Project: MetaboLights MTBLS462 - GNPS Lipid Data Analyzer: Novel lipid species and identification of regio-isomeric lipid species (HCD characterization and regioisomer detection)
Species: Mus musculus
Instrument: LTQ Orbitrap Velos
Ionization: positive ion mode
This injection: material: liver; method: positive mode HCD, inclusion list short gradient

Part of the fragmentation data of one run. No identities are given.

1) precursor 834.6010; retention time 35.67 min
149.0455 17
221.0855 30
225.0439 11
239.0962 23
281.0526 18
299.0633 40
300.0638 14
301.0605 16
355.0719 100
356.0727 49
357.0696 63
359.0308 13
415.0392 17
417.0378 16

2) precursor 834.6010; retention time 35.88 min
149.0455 16
221.0855 27
239.0960 22
281.0528 16
299.0635 43
300.0644 15
301.0605 16
355.0719 100
356.0724 50
357.0697 64
359.0308 14
361.0273 12
415.0385 16
417.0374 16

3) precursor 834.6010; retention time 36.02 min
149.0447 17
221.0843 31
225.0430 12
239.0951 21
281.0513 22
299.0620 41
300.0617 16
301.0590 18
355.0702 100
356.0705 50
357.0678 76
359.0284 12
415.0365 15
417.0348 18

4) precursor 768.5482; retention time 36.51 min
135.0600 3
202.8394 3
213.7568 4
234.7973 3
298.3401 4
341.3054 27
495.4404 22
509.4550 10
523.4730 28
551.4985 7
569.1538 3
579.5377 4
627.5339 100
682.9053 4

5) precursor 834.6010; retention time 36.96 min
149.0448 18
221.0841 26
239.0952 22
281.0517 19
299.0617 41
355.0703 100
356.0710 46
357.0679 66
535.4720 28
537.4879 23
549.4877 26
561.4884 28
563.5034 78
575.5049 18

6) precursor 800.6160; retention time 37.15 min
215.9414 13
292.9154 13
312.6694 11
367.3683 15
414.0932 13
446.4727 13
463.2775 17
535.4840 12
545.8743 12
576.4017 36
607.3787 17
643.6355 13
687.5220 91
688.5274 100

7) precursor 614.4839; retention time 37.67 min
107.0854 24
109.1013 100
111.1168 26
121.1012 58
123.1168 52
133.0865 27
133.1010 18
135.1165 58
137.1322 43
149.1319 41
161.1319 20
163.1482 27
263.2379 46
279.2673 32

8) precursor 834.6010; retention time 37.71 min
133.0858 22
149.0451 12
184.0730 18
207.9966 12
221.0849 24
225.0435 13
239.0953 19
281.0515 18
299.0621 38
300.0629 12
301.0602 13
355.0705 100
356.0714 45
357.0677 61

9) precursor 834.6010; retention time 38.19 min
133.0860 30
149.0449 18
184.0736 25
221.0844 33
239.0949 14
281.0492 16
299.0622 44
300.0622 13
355.0700 100
356.0708 56
357.0671 59
415.0392 14
417.0336 19
563.4965 15

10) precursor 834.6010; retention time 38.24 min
133.0858 32
184.0747 20
221.0838 28
239.0951 20
281.0510 20
299.0620 35
301.0569 16
355.0701 100
356.0695 56
357.0674 57
359.0269 15
417.0348 15
495.2162 15
563.5001 27

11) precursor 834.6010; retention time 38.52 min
149.0447 13
184.0731 13
221.0840 34
225.0433 12
239.0950 19
281.0511 17
299.0617 42
300.0628 14
301.0594 14
355.0699 100
356.0702 51
357.0679 66
415.0353 15
417.0352 19

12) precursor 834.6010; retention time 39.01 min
133.0858 17
177.1125 10
184.0731 100
221.0841 14
239.0964 14
281.0497 11
299.0613 26
301.0599 10
355.0699 60
356.0708 29
357.0675 35
359.0264 12
417.0353 9
495.2303 9

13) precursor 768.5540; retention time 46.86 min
124.8311 35
161.0544 32
446.1011 39
495.2440 100
522.9468 34
522.9847 32
523.4634 68
549.8245 37
551.3129 40
565.2797 32
607.3742 44
643.1555 33
711.5540 56

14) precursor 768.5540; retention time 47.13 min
135.9612 44
247.2225 39
363.7670 68
408.7744 61
426.2485 41
439.1604 40
454.7828 41
495.2371 68
496.2307 76
523.4761 71
551.3114 59
607.3805 100
608.3806 54
711.5488 47

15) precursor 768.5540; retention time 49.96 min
137.8712 33
151.8849 30
196.9447 34
308.2065 30
346.1101 33
388.7758 34
396.0891 34
495.2216 100
546.7000 30
551.3079 69
587.9985 31
607.3707 67
640.4437 31
647.3495 33
